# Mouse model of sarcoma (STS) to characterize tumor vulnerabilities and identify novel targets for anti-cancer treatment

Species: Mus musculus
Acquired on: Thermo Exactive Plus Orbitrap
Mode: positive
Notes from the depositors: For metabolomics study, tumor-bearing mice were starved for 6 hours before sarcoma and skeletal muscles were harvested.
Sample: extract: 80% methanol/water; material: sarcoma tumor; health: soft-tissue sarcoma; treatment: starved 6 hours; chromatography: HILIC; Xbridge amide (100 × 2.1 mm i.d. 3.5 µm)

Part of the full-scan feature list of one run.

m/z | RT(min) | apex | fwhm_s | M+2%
152.983 | 2.14 | 6.4e4 | 19 | -
189.040 | 2.14 | 2.6e4 | 8 | -
341.317 | 2.14 | 2.6e4 | 10 | -
305.157 | 2.14 | 2.4e4 | 7 | -
76.928 | 2.14 | 2.2e4 | 6 | -
239.149 | 2.16 | 4.8e5 | 18 | -
220.118 | 2.16 | 4.6e5 | 23 | -
243.183 | 2.16 | 2.5e5 | 27 | -
256.176 | 2.16 | 9.6e4 | 17 | -
123.050 | 2.16 | 6.6e4 | 11 | -
371.327 | 2.16 | 5.8e4 | 17 | -
677.457 | 2.16 | 2.7e4 | 6 | -
201.053 | 2.16 | 2.2e4 | 30 | -
434.288 | 2.18 | 9.8e4 | 11 | -
116.071 | 2.18 | 5.9e4 | 21 | -
328.255 | 2.18 | 5.6e4 | 12 | -
328.370 | 2.18 | 5.0e4 | 12 | -
269.096 | 2.18 | 4.4e4 | 18 | -
327.202 | 2.18 | 4.1e4 | 18 | -
261.131 | 2.18 | 4.1e4 | 14 | -
328.266 | 2.18 | 3.8e4 | 10 | -
328.393 | 2.18 | 3.8e4 | 7 | -
328.382 | 2.18 | 3.5e4 | 6 | -
521.336 | 2.18 | 2.9e4 | 13 | -
360.290 | 2.18 | 2.7e4 | 8 | -
123.040 | 2.18 | 2.5e4 | 11 | -
328.278 | 2.20 | 6.4e4 | 10 | -
653.620 | 2.20 | 5.3e4 | 8 | -
202.108 | 2.20 | 3.0e4 | 8 | -
139.123 | 2.22 | 2.9e4 | 18 | -
144.066 | 2.22 | 2.6e4 | 12 | -
407.400 | 2.22 | 2.3e4 | 5 | -
433.285 | 2.24 | 3.1e5 | 11 | -
82.079 | 2.24 | 1.8e5 | 14 | -
374.382 | 2.24 | 1.4e5 | 13 | -
677.617 | 2.24 | 1.4e5 | 10 | -
82.330 | 2.24 | 5.7e4 | 12 | -
131.082 | 2.24 | 4.5e4 | 24 | -
426.337 | 2.24 | 4.5e4 | 11 | -
560.400 | 2.24 | 4.0e4 | 12 | -
463.376 | 2.24 | 3.9e4 | 11 | -
301.206 | 2.24 | 3.9e4 | 14 | -
540.388 | 2.24 | 3.7e4 | 8 | -
818.293 | 2.24 | 2.9e4 | 7 | -
425.374 | 2.26 | 3.7e5 | 11 | -
450.369 | 2.26 | 2.3e5 | 7 | -
124.052 | 2.26 | 1.8e5 | 16 | -
121.040 | 2.26 | 1.5e5 | 22 | -
611.609 | 2.26 | 1.4e5 | 8 | -
375.310 | 2.26 | 1.1e5 | 19 | -
637.625 | 2.26 | 1.1e5 | 10 | -
689.655 | 2.26 | 6.8e4 | 7 | -
539.385 | 2.26 | 5.9e4 | 14 | -
415.389 | 2.26 | 4.7e4 | 10 | -
72.848 | 2.26 | 4.2e4 | 7 | -
85.100 | 2.26 | 3.8e4 | 8 | -
334.253 | 2.26 | 3.4e4 | 25 | -
774.660 | 2.26 | 3.2e4 | 13 | -
283.149 | 2.26 | 3.2e4 | 11 | -
82.205 | 2.26 | 3.0e4 | 6 | -
79.041 | 2.26 | 2.9e4 | 15 | -
470.432 | 2.26 | 2.3e4 | 8 | -
328.337 | 2.28 | 2.7e5 | 14 | -
311.295 | 2.28 | 1.3e5 | 12 | -
369.347 | 2.28 | 1.1e5 | 14 | -
151.006 | 2.28 | 3.5e4 | 16 | -
150.027 | 2.30 | 2.7e4 | 30 | -
104.992 | 2.32 | 6.1e4 | 4 | -
329.005 | 2.32 | 5.8e4 | 45 | -
355.368 | 2.32 | 4.9e4 | 8 | -
593.598 | 2.32 | 4.8e4 | 6 | -
293.284 | 2.32 | 3.8e4 | 10 | -
189.123 | 2.32 | 2.7e4 | 10 | -
138.055 | 2.32 | 2.3e4 | 20 | -
496.379 | 2.34 | 2.0e5 | 11 | -
336.326 | 2.34 | 1.6e5 | 12 | -
628.195 | 2.34 | 7.9e4 | 10 | 45
351.244 | 2.34 | 7.5e4 | 7 | -
449.324 | 2.34 | 7.0e4 | 14 | -
243.685 | 2.34 | 6.8e4 | 24 | -
369.300 | 2.34 | 6.4e4 | 8 | -
366.277 | 2.34 | 6.1e4 | 25 | -
135.003 | 2.34 | 5.6e4 | 6 | -
318.222 | 2.34 | 4.9e4 | 12 | -
343.320 | 2.34 | 4.6e4 | 10 | -
351.232 | 2.34 | 4.5e4 | 7 | -
374.305 | 2.34 | 4.5e4 | 10 | -
773.493 | 2.34 | 4.4e4 | 19 | -
399.359 | 2.34 | 4.2e4 | 17 | -
265.155 | 2.34 | 2.7e4 | 21 | -
619.614 | 2.34 | 2.5e4 | 6 | -
475.390 | 2.34 | 2.3e4 | 8 | -
362.306 | 2.36 | 3.3e5 | 10 | -
292.193 | 2.36 | 2.9e5 | 6 | -
389.254 | 2.36 | 2.5e5 | 6 | -
298.311 | 2.36 | 2.5e5 | 10 | -
104.107 | 2.36 | 2.3e5 | 24 | -
292.443 | 2.36 | 2.2e5 | 4 | -
376.342 | 2.36 | 1.8e5 | 9 | -
341.305 | 2.36 | 1.7e5 | 9 | -
